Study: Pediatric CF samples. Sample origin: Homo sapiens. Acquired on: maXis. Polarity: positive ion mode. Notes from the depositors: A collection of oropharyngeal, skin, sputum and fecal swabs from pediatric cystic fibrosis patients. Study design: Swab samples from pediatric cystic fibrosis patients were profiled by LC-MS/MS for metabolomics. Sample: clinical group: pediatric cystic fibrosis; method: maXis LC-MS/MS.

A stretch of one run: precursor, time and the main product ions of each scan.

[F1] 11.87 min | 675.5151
183.2107; 41 / 195.1232; 55 / 253.1918; 45 / 283.2595; 595 / 284.2718; 70 / 307.2673; 60 / 309.2755; 44 / 311.2908; 46 / 319.1827; 41 / 325.2688; 53 / 337.1012; 214 / 361.2343; 64 / 365.1333; 999 / 366.1462; 84 / 383.2486; 40 / 389.2262; 210 / 389.2729; 38 / 395.2481; 52 / 563.3879; 53 / 672.5032; 64 / 673.4925; 219 / 675.5125; 389

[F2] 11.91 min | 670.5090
97.1021; 90 / 109.0279; 84 / 193.1233; 103 / 237.1436; 78 / 281.1359; 551 / 282.1395; 84 / 293.1716; 110 / 309.2789; 128 / 326.1970; 94 / 365.1344; 230 / 366.1510; 118 / 385.2331; 332 / 491.3948; 76 / 633.5065; 110 / 648.1085; 123 / 648.4371; 129 / 649.4427; 87 / 651.5177; 80 / 667.4934; 86 / 667.5647; 223 / 668.5066; 189 / 670.5087; 999

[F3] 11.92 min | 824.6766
109.0982; 51 / 127.1499; 50 / 161.1300; 56 / 173.1445; 58 / 183.1013; 57 / 218.2014; 51 / 233.1774; 83 / 253.2534; 62 / 254.1974; 63 / 255.2324; 999 / 256.2303; 86 / 283.2629; 106 / 307.1535; 48 / 338.1122; 53 / 411.3721; 50 / 433.3219; 54 / 469.3676; 62 / 739.5127; 57 / 821.6165; 76 / 821.6639; 69 / 821.7395; 58 / 824.6729; 135

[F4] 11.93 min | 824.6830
113.0581; 107 / 125.1003; 92 / 133.0874; 185 / 145.1007; 145 / 177.1100; 100 / 183.2125; 95 / 216.9256; 150 / 233.1701; 92 / 255.2296; 999 / 256.2320; 342 / 271.2625; 126 / 283.3046; 106 / 413.2967; 137 / 455.3028; 92 / 672.4941; 105 / 821.6248; 143 / 821.7447; 95 / 822.2316; 121 / 822.5240; 92 / 822.6127; 118 / 822.6812; 214 / 822.8380; 113

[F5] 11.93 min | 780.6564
106.0509; 86 / 119.0861; 85 / 121.0592; 82 / 123.0750; 85 / 135.1190; 82 / 255.2296; 999 / 257.2291; 99 / 265.1888; 96 / 267.2072; 86 / 283.2610; 233 / 297.2765; 103 / 311.2950; 110 / 399.1442; 88 / 417.2614; 82 / 461.2861; 118 / 497.3300; 90 / 545.4672; 82 / 777.4911; 85 / 777.5962; 201 / 777.6221; 190 / 777.8288; 87 / 778.6025; 106

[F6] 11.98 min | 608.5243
104.0070; 271 / 119.0878; 276 / 121.0625; 271 / 136.1258; 257 / 143.0926; 298 / 147.1166; 249 / 156.9581; 263 / 167.0456; 279 / 183.1006; 482 / 189.1605; 263 / 197.1233; 296 / 225.1619; 602 / 243.1846; 438 / 279.1947; 555 / 280.1887; 268 / 284.2591; 249 / 337.1095; 306 / 353.2434; 676 / 411.3615; 506 / 605.4985; 561 / 606.5146; 323 / 608.5302; 999

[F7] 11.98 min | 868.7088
133.0877; 139 / 158.9652; 70 / 159.1068; 73 / 176.1067; 66 / 191.1063; 64 / 211.1438; 73 / 223.1722; 66 / 255.1977; 65 / 255.2297; 999 / 256.2359; 97 / 256.2686; 72 / 393.2198; 70 / 441.9401; 66 / 486.4122; 66 / 565.3857; 64 / 567.4354; 74 / 865.5879; 84 / 865.6762; 159 / 866.5417; 70 / 866.6830; 272 / 866.7624; 65 / 868.7042; 585

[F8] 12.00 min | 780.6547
87.0449; 63 / 89.0646; 60 / 173.1495; 65 / 184.0704; 108 / 203.1782; 63 / 217.0867; 61 / 255.2307; 999 / 256.2338; 301 / 283.1736; 77 / 283.2595; 142 / 297.2771; 100 / 427.2939; 65 / 443.3538; 69 / 454.9620; 59 / 469.2820; 85 / 589.3727; 57 / 638.3675; 103 / 645.4392; 83 / 777.5906; 116 / 778.5900; 79 / 778.6562; 111 / 780.6520; 244

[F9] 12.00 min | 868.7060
97.0672; 91 / 133.0842; 143 / 157.1299; 109 / 167.1173; 89 / 255.2323; 999 / 256.2335; 236 / 283.1803; 131 / 302.7031; 80 / 345.1513; 77 / 363.2531; 81 / 387.3057; 76 / 475.2884; 84 / 543.6717; 82 / 626.4550; 101 / 643.3771; 77 / 672.3831; 78 / 695.5035; 79 / 800.5655; 84 / 865.6174; 189 / 865.6833; 206 / 866.6791; 415 / 868.6968; 527

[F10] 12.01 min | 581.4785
165.0859; 53 / 181.1011; 97 / 262.2483; 250 / 262.2954; 74 / 263.2678; 88 / 266.1793; 80 / 267.1254; 63 / 271.2415; 73 / 280.2619; 139 / 281.1483; 78 / 281.2190; 74 / 295.8989; 57 / 309.1538; 70 / 353.2681; 86 / 370.9005; 62 / 381.3116; 88 / 478.4520; 54 / 509.6117; 56 / 524.5717; 68 / 562.5106; 55 / 579.4872; 157 / 581.4729; 999

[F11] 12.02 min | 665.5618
115.0768; 65 / 117.0858; 38 / 157.1196; 52 / 175.1319; 80 / 233.1733; 67 / 235.1289; 49 / 267.1562; 60 / 279.1987; 39 / 291.2076; 57 / 309.2845; 53 / 325.2004; 93 / 365.1305; 129 / 387.2411; 46 / 389.2558; 86 / 447.2988; 74 / 505.3375; 61 / 563.3866; 76 / 621.4164; 53 / 662.4801; 40 / 662.6158; 55 / 663.5497; 999 / 665.5645; 465

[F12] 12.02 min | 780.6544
111.0432; 54 / 117.0939; 56 / 125.0948; 52 / 135.1173; 48 / 175.1317; 48 / 199.1491; 48 / 217.1520; 74 / 247.2265; 48 / 255.2301; 999 / 256.2371; 108 / 257.2358; 57 / 263.1674; 75 / 265.1528; 49 / 279.0822; 72 / 279.1855; 53 / 283.2727; 85 / 297.2769; 71 / 711.5726; 65 / 777.5391; 63 / 777.5969; 135 / 778.6055; 140 / 778.6813; 54

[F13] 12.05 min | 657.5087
121.1088; 75 / 154.1018; 75 / 166.1310; 71 / 176.1397; 77 / 239.1469; 71 / 283.2600; 87 / 307.2343; 71 / 307.2691; 76 / 309.2775; 999 / 310.2825; 357 / 311.2907; 400 / 319.1761; 127 / 338.1104; 73 / 345.2313; 71 / 371.2553; 78 / 373.2313; 511 / 413.2643; 72 / 563.4745; 71 / 588.3992; 86 / 654.5561; 89 / 655.4979; 224 / 657.5005; 556

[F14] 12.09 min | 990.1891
115.0758; 136 / 117.0892; 454 / 175.1327; 345 / 215.1395; 167 / 233.1746; 209 / 293.1930; 113 / 360.7461; 210 / 389.2609; 124 / 418.2881; 145 / 447.2902; 110 / 476.3264; 193 / 545.3608; 116 / 679.4621; 259 / 911.6124; 128 / 985.7424; 121 / 986.6976; 197 / 987.2079; 656 / 987.6804; 190 / 987.7350; 271 / 988.2213; 285 / 988.6462; 216 / 990.1818; 999

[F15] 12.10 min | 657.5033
115.0768; 65 / 129.1124; 61 / 195.1186; 69 / 261.1485; 62 / 309.2766; 999 / 310.2799; 207 / 311.2910; 429 / 319.1944; 96 / 345.2095; 63 / 350.2557; 61 / 371.2485; 71 / 373.2326; 325 / 374.2359; 185 / 387.2478; 80 / 416.2122; 59 / 447.2911; 93 / 475.2898; 75 / 503.3272; 107 / 563.3766; 60 / 642.7596; 58 / 655.5081; 161 / 657.5056; 293

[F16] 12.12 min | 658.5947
87.0407; 63 / 115.0741; 47 / 133.0807; 47 / 175.1346; 40 / 201.1630; 34 / 256.1637; 44 / 309.2779; 999 / 310.2841; 70 / 311.2914; 208 / 312.2975; 36 / 315.1545; 40 / 317.1720; 39 / 345.2354; 61 / 359.2126; 37 / 373.2367; 266 / 379.2599; 53 / 467.3044; 36 / 563.3793; 39 / 655.4900; 53 / 655.5336; 55 / 656.4765; 42 / 656.5342; 55

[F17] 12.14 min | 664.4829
115.0733; 290 / 117.0919; 517 / 157.1232; 508 / 175.1335; 999 / 186.1239; 324 / 215.1463; 367 / 233.1736; 960 / 291.2149; 382 / 325.1991; 252 / 365.1330; 278 / 380.2392; 252 / 389.2481; 752 / 407.3029; 272 / 409.2663; 307 / 438.2827; 434 / 447.2910; 904 / 505.3399; 654 / 525.3477; 269 / 563.3824; 406 / 621.4163; 512 / 622.4196; 291 / 661.4874; 412

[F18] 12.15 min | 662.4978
115.0740; 318 / 117.0921; 826 / 157.1197; 263 / 175.1327; 439 / 215.1640; 205 / 233.1746; 699 / 244.1642; 226 / 273.1878; 226 / 291.2158; 365 / 309.2765; 999 / 310.2807; 348 / 311.2923; 926 / 367.2679; 220 / 380.2558; 219 / 389.2502; 281 / 447.2906; 501 / 448.2937; 205 / 467.3045; 254 / 505.3388; 349 / 563.3927; 204 / 564.3779; 376 / 622.4152; 188

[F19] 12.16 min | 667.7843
117.0912; 618 / 157.1213; 268 / 175.1334; 476 / 186.1202; 293 / 233.1749; 345 / 244.1631; 197 / 325.1979; 285 / 365.1319; 287 / 389.2481; 769 / 409.2719; 308 / 447.2929; 668 / 467.3099; 338 / 505.3329; 364 / 506.3375; 193 / 511.4085; 224 / 512.4147; 200 / 563.3682; 350 / 621.4229; 385 / 622.4216; 194 / 664.5500; 858 / 665.5593; 947 / 667.7836; 999

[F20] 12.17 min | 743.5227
99.0779; 177 / 115.0715; 116 / 117.0906; 179 / 157.1236; 185 / 175.1309; 374 / 198.1216; 133 / 215.1455; 134 / 233.1733; 380 / 273.1861; 125 / 291.2133; 122 / 306.2042; 115 / 309.2832; 164 / 438.7948; 130 / 447.2988; 207 / 612.4016; 130 / 612.9089; 212 / 621.4191; 211 / 679.4572; 154 / 737.5170; 128 / 739.5309; 115 / 740.6076; 237 / 741.5786; 999

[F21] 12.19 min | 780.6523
117.0941; 32 / 123.0389; 30 / 133.0884; 35 / 175.1384; 31 / 177.1104; 46 / 184.0667; 40 / 199.1470; 36 / 241.2158; 34 / 255.1952; 39 / 255.2302; 999 / 256.2358; 267 / 257.2329; 31 / 283.2612; 59 / 284.2664; 52 / 288.2562; 32 / 299.2570; 50 / 327.2058; 31 / 336.1460; 56 / 337.1013; 52 / 467.3589; 56 / 519.3285; 32 / 777.5942; 66

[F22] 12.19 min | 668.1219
115.0736; 381 / 117.0892; 413 / 175.1312; 281 / 186.1233; 673 / 233.1758; 321 / 365.1351; 333 / 371.2376; 303 / 380.2502; 349 / 389.2544; 681 / 438.2845; 443 / 447.2896; 894 / 448.2935; 323 / 496.3299; 330 / 505.3352; 603 / 506.3319; 266 / 563.3735; 427 / 621.4163; 529 / 622.4146; 356 / 664.5511; 351 / 665.5631; 841 / 666.5669; 456 / 668.1219; 999

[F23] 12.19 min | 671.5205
151.1135; 168 / 259.1688; 143 / 345.1991; 249 / 365.1357; 222 / 366.1390; 126 / 385.2307; 155 / 385.2566; 127 / 386.2301; 125 / 387.2489; 679 / 388.2663; 127 / 513.4116; 138 / 602.5107; 254 / 603.5142; 212 / 667.4493; 420 / 667.7784; 759 / 668.1227; 616 / 668.4507; 590 / 668.7942; 204 / 669.1146; 167 / 669.5054; 344 / 669.6255; 153 / 671.5199; 999

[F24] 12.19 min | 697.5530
191.1076; 71 / 202.1303; 71 / 221.1532; 110 / 229.1246; 72 / 283.2628; 130 / 293.1600; 79 / 325.2067; 77 / 338.1121; 82 / 384.2217; 76 / 385.2207; 142 / 386.2308; 86 / 387.2463; 265 / 413.2617; 117 / 415.2745; 116 / 439.3220; 91 / 593.4639; 71 / 631.4550; 122 / 632.4681; 129 / 694.5292; 145 / 695.5108; 161 / 695.5809; 483 / 697.5549; 999

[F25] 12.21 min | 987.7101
99.0809; 227 / 115.0737; 126 / 117.0918; 199 / 157.1217; 202 / 159.1385; 132 / 175.1333; 551 / 186.1226; 131 / 215.1457; 170 / 233.1755; 317 / 244.1636; 252 / 273.1901; 214 / 291.2146; 178 / 302.2057; 241 / 331.2310; 144 / 389.2509; 139 / 407.2987; 161 / 737.5043; 214 / 853.5815; 121 / 984.7224; 379 / 985.2332; 357 / 985.7318; 389 / 987.7075; 999

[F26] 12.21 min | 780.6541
99.0830; 36 / 111.1265; 45 / 129.0900; 37 / 133.0881; 74 / 146.9814; 43 / 177.1061; 60 / 211.1441; 39 / 227.1870; 36 / 255.2296; 999 / 256.2331; 168 / 271.2583; 42 / 283.2604; 106 / 297.2336; 43 / 297.2806; 83 / 315.2859; 79 / 540.8294; 40 / 573.4757; 39 / 722.4920; 37 / 776.5407; 42 / 777.5770; 57 / 778.6558; 85 / 780.6451; 137

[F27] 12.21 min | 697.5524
127.0784; 67 / 150.9335; 65 / 175.1304; 62 / 255.2272; 65 / 256.2281; 71 / 297.2853; 70 / 319.1902; 63 / 353.2557; 78 / 361.2319; 100 / 370.2782; 67 / 383.2198; 99 / 385.2039; 88 / 387.2620; 102 / 393.2237; 73 / 439.3349; 87 / 495.3285; 68 / 631.4631; 221 / 632.4695; 109 / 677.7946; 89 / 694.5737; 122 / 695.5819; 356 / 697.5555; 999

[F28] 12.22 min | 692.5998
183.1029; 84 / 212.1527; 59 / 215.1457; 59 / 226.9495; 74 / 255.2313; 999 / 256.2329; 281 / 283.2658; 204 / 297.2478; 62 / 297.2791; 63 / 298.2828; 52 / 311.2991; 83 / 383.2167; 67 / 404.2692; 63 / 530.4526; 53 / 666.8057; 56 / 667.4484; 71 / 667.7866; 53 / 679.4619; 75 / 689.5131; 132 / 690.4214; 65 / 690.5041; 61 / 690.5450; 79

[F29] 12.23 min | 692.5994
111.1214; 80 / 123.1140; 79 / 255.2309; 999 / 256.2332; 161 / 283.2619; 283 / 297.2730; 131 / 309.2793; 88 / 311.2969; 126 / 383.2144; 79 / 409.2704; 98 / 435.2979; 115 / 437.3339; 136 / 447.2884; 92 / 631.4700; 166 / 667.4554; 109 / 667.7936; 186 / 668.1191; 150 / 670.9738; 84 / 689.4924; 154 / 689.5468; 110 / 690.5311; 176 / 692.5978; 108

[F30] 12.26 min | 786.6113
151.1087; 287 / 184.0723; 637 / 204.1321; 181 / 233.1500; 181 / 283.2663; 355 / 297.0675; 261 / 341.2011; 196 / 353.1579; 433 / 389.2574; 200 / 440.3529; 207 / 445.2299; 348 / 447.3037; 357 / 470.2933; 203 / 599.4999; 179 / 631.4186; 254 / 647.4653; 216 / 693.4445; 234 / 720.6068; 346 / 783.5611; 395 / 783.6169; 263 / 784.5911; 489 / 786.6046; 999

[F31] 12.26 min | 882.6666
107.0878; 87 / 158.9574; 90 / 233.1451; 89 / 233.1740; 123 / 311.2959; 326 / 365.1352; 100 / 396.7553; 85 / 408.2782; 95 / 410.7820; 87 / 421.3398; 137 / 525.3259; 86 / 561.3716; 92 / 571.4303; 88 / 575.3759; 87 / 604.3959; 88 / 613.4105; 145 / 879.6839; 160 / 880.5961; 109 / 880.6534; 230 / 880.7453; 120 / 880.9457; 225 / 882.6628; 999

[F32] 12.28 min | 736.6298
124.0851; 70 / 133.0871; 29 / 141.1603; 26 / 153.0889; 30 / 177.1121; 30 / 203.1911; 30 / 226.9570; 54 / 241.2151; 32 / 255.2311; 999 / 256.2323; 103 / 283.2719; 113 / 315.1969; 33 / 361.2199; 30 / 428.2498; 41 / 453.2946; 27 / 455.3152; 55 / 603.5163; 36 / 647.4666; 31 / 733.5537; 41 / 733.6143; 47 / 734.6085; 54 / 736.6243; 98

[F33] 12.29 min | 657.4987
115.0780; 140 / 117.0919; 387 / 151.1138; 125 / 159.1379; 135 / 175.1319; 184 / 233.1734; 165 / 262.1900; 161 / 283.2683; 299 / 291.2188; 170 / 309.2772; 999 / 310.2800; 295 / 311.2935; 564 / 339.1095; 135 / 343.1896; 117 / 447.2888; 119 / 459.3688; 124 / 467.3109; 168 / 563.3683; 128 / 593.5483; 114 / 621.4159; 143 / 654.5303; 372 / 655.5018; 391

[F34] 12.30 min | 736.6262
109.0992; 29 / 133.0853; 78 / 135.0944; 32 / 138.0994; 28 / 147.0490; 30 / 211.1440; 27 / 226.9565; 51 / 241.2170; 42 / 249.1431; 38 / 255.2299; 999 / 256.2368; 253 / 257.2336; 43 / 267.1573; 27 / 283.2623; 189 / 297.2780; 38 / 315.2957; 41 / 387.3098; 39 / 397.2592; 27 / 454.2932; 46 / 481.3226; 45 / 602.5098; 40 / 736.6153; 128

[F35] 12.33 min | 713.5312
185.1906; 107 / 189.0467; 99 / 205.1209; 108 / 205.1945; 98 / 233.1887; 113 / 275.9526; 102 / 298.1765; 120 / 329.2083; 109 / 401.2242; 999 / 402.2294; 433 / 403.2416; 182 / 404.2507; 103 / 429.2538; 115 / 429.2958; 144 / 453.3093; 98 / 555.4426; 109 / 643.4676; 98 / 710.5273; 102 / 711.5156; 258 / 711.5639; 113 / 711.6028; 158 / 713.5330; 731

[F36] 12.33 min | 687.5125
131.0752; 91 / 151.1134; 145 / 161.1236; 100 / 203.1802; 114 / 207.1329; 109 / 264.2644; 141 / 282.2814; 98 / 282.3031; 103 / 283.1642; 102 / 283.2447; 92 / 283.2688; 148 / 401.2630; 104 / 403.2443; 999 / 404.2500; 213 / 411.3582; 109 / 429.2966; 91 / 631.4693; 115 / 666.6328; 150 / 667.4493; 213 / 668.1130; 189 / 685.5233; 177 / 687.5140; 863

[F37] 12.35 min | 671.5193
232.9165; 54 / 243.1334; 53 / 359.2247; 72 / 365.1306; 96 / 387.2487; 999 / 388.2527; 314 / 389.2301; 57 / 390.2307; 77 / 412.2817; 61 / 529.4216; 87 / 555.4434; 126 / 556.4350; 60 / 667.4474; 158 / 667.7882; 911 / 668.1163; 884 / 668.4551; 653 / 668.7850; 190 / 669.1287; 77 / 669.5003; 118 / 669.5535; 53 / 669.8094; 64 / 671.5217; 906

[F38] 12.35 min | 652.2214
337.1038; 999 / 338.1059; 180 / 339.1112; 31 / 369.2470; 21

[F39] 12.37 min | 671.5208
221.1340; 57 / 307.2637; 56 / 311.2907; 59 / 325.3007; 67 / 345.2101; 50 / 359.2153; 80 / 387.2484; 999 / 388.2569; 265 / 389.2329; 97 / 481.3222; 52 / 503.3154; 73 / 555.4424; 64 / 556.4448; 65 / 561.3571; 55 / 602.5159; 65 / 667.4559; 63 / 667.7838; 738 / 668.1251; 664 / 668.4530; 468 / 668.7914; 223 / 669.1124; 95 / 671.5212; 990

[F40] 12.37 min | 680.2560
283.2663; 22 / 337.1030; 465 / 338.1050; 124 / 339.1079; 20 / 365.1352; 999 / 366.1399; 137 / 367.1435; 38

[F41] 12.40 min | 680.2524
283.2618; 31 / 337.1041; 557 / 338.1068; 107 / 339.1072; 20 / 365.1345; 999 / 366.1362; 267 / 367.1401; 52

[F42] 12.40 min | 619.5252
109.0611; 45 / 119.0827; 44 / 137.0906; 45 / 151.0148; 46 / 151.1149; 45 / 162.9791; 37 / 174.1332; 39 / 211.0933; 37 / 252.8781; 39 / 257.2471; 45 / 278.1812; 51 / 309.2712; 68 / 311.2889; 402 / 312.2946; 101 / 325.1978; 44 / 332.2259; 69 / 333.1985; 91 / 337.1070; 50 / 616.4993; 80 / 616.9356; 44 / 617.4844; 125 / 619.5229; 999

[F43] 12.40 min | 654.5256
107.0499; 25 / 175.1371; 24 / 223.2014; 23 / 283.2588; 42 / 309.2801; 48 / 317.1692; 28 / 337.1024; 999 / 338.1065; 508 / 339.1064; 35 / 340.1095; 25 / 343.2229; 62 / 369.2374; 95 / 370.2412; 33 / 371.2574; 29 / 373.2422; 21 / 447.2976; 31 / 483.3282; 23 / 621.4152; 60 / 651.4984; 31 / 651.5544; 76 / 652.5560; 24 / 654.5341; 158

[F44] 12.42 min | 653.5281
145.1017; 20 / 337.1025; 999 / 338.1049; 327 / 339.1134; 37 / 367.2277; 22 / 369.2397; 31 / 651.5526; 94 / 653.5296; 286

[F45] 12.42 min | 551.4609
89.0549; 111 / 90.9819; 91 / 94.0650; 49 / 151.0724; 73 / 175.1110; 157 / 183.0988; 50 / 193.1180; 62 / 215.0993; 67 / 223.0590; 67 / 235.9546; 60 / 239.0927; 90 / 286.2588; 50 / 301.2863; 59 / 337.0991; 79 / 338.1065; 68 / 343.2251; 64 / 383.2121; 58 / 418.2418; 79 / 423.1991; 76 / 482.1159; 66 / 549.4819; 430 / 551.4584; 999

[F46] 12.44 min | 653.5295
337.1027; 999 / 338.1068; 272 / 339.1074; 50 / 343.2220; 21 / 369.2403; 52 / 651.5504; 85 / 653.5351; 215

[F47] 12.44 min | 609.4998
123.0784; 79 / 123.1192; 76 / 131.0819; 79 / 149.0494; 71 / 165.1598; 94 / 177.1600; 70 / 183.1025; 74 / 195.1393; 104 / 255.2332; 129 / 265.1364; 76 / 267.1508; 77 / 282.2841; 71 / 282.3094; 96 / 283.2655; 250 / 299.1696; 73 / 329.2116; 82 / 337.1051; 162 / 525.3533; 92 / 552.4387; 89 / 606.5065; 94 / 607.5283; 357 / 609.5050; 999

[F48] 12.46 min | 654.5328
117.0905; 31 / 119.0856; 30 / 175.1341; 30 / 177.1266; 31 / 183.0997; 41 / 195.1028; 48 / 213.1106; 44 / 283.2596; 67 / 309.2825; 47 / 315.1482; 34 / 317.1665; 49 / 337.1043; 999 / 338.1062; 601 / 339.1081; 79 / 343.2266; 32 / 369.2421; 35 / 370.2459; 35 / 371.2551; 45 / 651.5590; 144 / 651.6802; 32 / 652.5518; 87 / 654.5291; 304

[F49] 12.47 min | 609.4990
89.0634; 91 / 135.0029; 122 / 137.0959; 78 / 169.0919; 84 / 178.1618; 67 / 179.1409; 79 / 183.0980; 126 / 184.1036; 83 / 193.1220; 70 / 226.9546; 72 / 265.2045; 79 / 283.2625; 282 / 284.2620; 117 / 299.1608; 178 / 311.2033; 75 / 319.0178; 82 / 325.2084; 96 / 337.1077; 165 / 357.2411; 84 / 400.9529; 79 / 607.5312; 310 / 609.5031; 999

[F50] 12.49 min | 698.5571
151.1182; 93 / 163.0751; 107 / 181.0521; 230 / 221.1526; 89 / 233.1357; 88 / 236.1696; 76 / 253.0722; 158 / 267.1627; 82 / 283.2596; 231 / 300.1677; 83 / 347.2697; 79 / 383.2238; 83 / 389.2300; 98 / 411.2588; 133 / 415.2803; 132 / 560.4937; 161 / 639.5149; 94 / 662.6324; 94 / 695.5784; 338 / 696.5341; 187 / 696.5756; 284 / 698.5611; 999

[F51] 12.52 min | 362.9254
105.0353; 438 / 106.0369; 53 / 158.9555; 68 / 160.1222; 60 / 163.0755; 999 / 163.1443; 47 / 164.0815; 72 / 165.0822; 99 / 226.9454; 58 / 243.0718; 42 / 243.0991; 261 / 254.0473; 57 / 277.1391; 55 / 317.1528; 46 / 319.2870; 47 / 360.2104; 42 / 361.2192; 52

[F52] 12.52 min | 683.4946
115.0834; 90 / 117.0920; 102 / 133.0871; 109 / 157.1216; 104 / 175.1322; 295 / 337.1042; 272 / 338.1068; 411 / 345.2434; 106 / 365.1342; 624 / 366.1395; 999 / 367.1483; 184 / 495.3022; 87 / 563.3755; 98 / 607.3829; 167 / 663.4471; 216 / 664.4504; 205 / 666.6422; 99 / 679.4600; 100 / 680.5850; 111 / 681.5101; 124 / 681.5560; 151 / 683.4854; 93

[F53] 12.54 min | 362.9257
90.9790; 91 / 105.0338; 813 / 106.0366; 79 / 119.0517; 147 / 158.9632; 185 / 163.0216; 73 / 163.0747; 999 / 164.0781; 275 / 165.0930; 73 / 182.8931; 68 / 243.0987; 57 / 261.1678; 50 / 295.0852; 63 / 361.2120; 58

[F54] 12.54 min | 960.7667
121.0997; 67 / 147.0794; 107 / 147.1166; 51 / 157.1032; 62 / 169.1248; 59 / 174.1386; 54 / 184.8856; 63 / 216.9261; 102 / 226.9489; 72 / 261.1091; 63 / 264.1776; 77 / 309.2767; 999 / 310.2838; 115 / 335.1533; 52 / 353.3068; 61 / 366.1339; 90 / 383.2794; 51 / 465.3919; 63 / 893.7606; 52 / 957.7105; 123 / 958.7075; 103 / 960.7788; 210

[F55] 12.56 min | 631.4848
107.0863; 92 / 151.1033; 91 / 162.1115; 67 / 183.2137; 78 / 195.0939; 75 / 209.0770; 103 / 209.1492; 67 / 251.1291; 69 / 267.1526; 80 / 283.2635; 999 / 284.2685; 242 / 303.1855; 103 / 309.2875; 163 / 319.1887; 534 / 320.1928; 87 / 345.2423; 274 / 347.2223; 254 / 348.2209; 65 / 365.1303; 109 / 629.4486; 167 / 629.5156; 540 / 631.4892; 354

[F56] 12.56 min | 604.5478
119.0852; 71 / 136.1128; 95 / 145.0980; 86 / 164.9213; 74 / 165.0781; 81 / 185.0730; 98 / 209.1523; 86 / 255.2326; 999 / 256.2325; 380 / 261.1139; 201 / 283.2537; 155 / 284.2639; 116 / 291.1290; 92 / 309.2815; 101 / 319.1964; 98 / 334.3460; 69 / 337.1006; 89 / 365.1355; 256 / 366.1347; 86 / 395.3600; 70 / 602.4882; 97 / 602.5247; 121

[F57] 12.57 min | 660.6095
115.0764; 211 / 117.0915; 201 / 157.1215; 160 / 175.1321; 153 / 309.2759; 999 / 310.2830; 186 / 311.2944; 788 / 312.2933; 172 / 317.1697; 565 / 318.1759; 139 / 343.2373; 104 / 389.2502; 105 / 439.2049; 220 / 447.2857; 356 / 495.2620; 500 / 505.3337; 332 / 551.3280; 374 / 552.3297; 194 / 607.3871; 299 / 619.3878; 117 / 621.4236; 348 / 657.5140; 180

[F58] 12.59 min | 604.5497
127.1511; 85 / 135.0020; 49 / 232.9922; 60 / 233.1118; 54 / 255.2292; 999 / 256.2371; 104 / 261.1113; 49 / 261.1469; 49 / 264.1572; 53 / 265.1198; 71 / 275.0127; 70 / 275.1633; 52 / 276.1626; 51 / 283.2621; 209 / 297.2788; 65 / 303.1502; 49 / 319.2354; 50 / 324.2918; 52 / 337.1023; 54 / 365.1354; 293 / 388.3049; 52 / 471.3667; 49

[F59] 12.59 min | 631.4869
90.9727; 81 / 105.0662; 63 / 133.0977; 125 / 193.1228; 104 / 194.1230; 65 / 209.0837; 117 / 216.9251; 73 / 281.2479; 69 / 283.2606; 999 / 284.2722; 143 / 309.2866; 64 / 317.1718; 173 / 319.1874; 341 / 320.1905; 91 / 337.1109; 142 / 345.2364; 438 / 347.2202; 230 / 451.2930; 89 / 560.5197; 70 / 628.4369; 90 / 629.5007; 271 / 631.4877; 315

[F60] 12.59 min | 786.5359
99.0425; 73 / 124.0868; 999 / 124.1241; 101 / 125.0881; 151 / 134.0873; 85 / 139.1224; 98 / 184.0726; 519 / 203.1763; 71 / 213.0634; 63 / 289.2882; 83 / 307.2589; 256 / 317.1726; 75 / 317.1997; 68 / 369.8867; 82 / 445.2269; 99 / 511.8298; 88 / 531.4122; 83 / 631.4852; 68 / 764.1740; 64 / 765.2104; 66 / 783.5842; 369 / 784.5744; 257
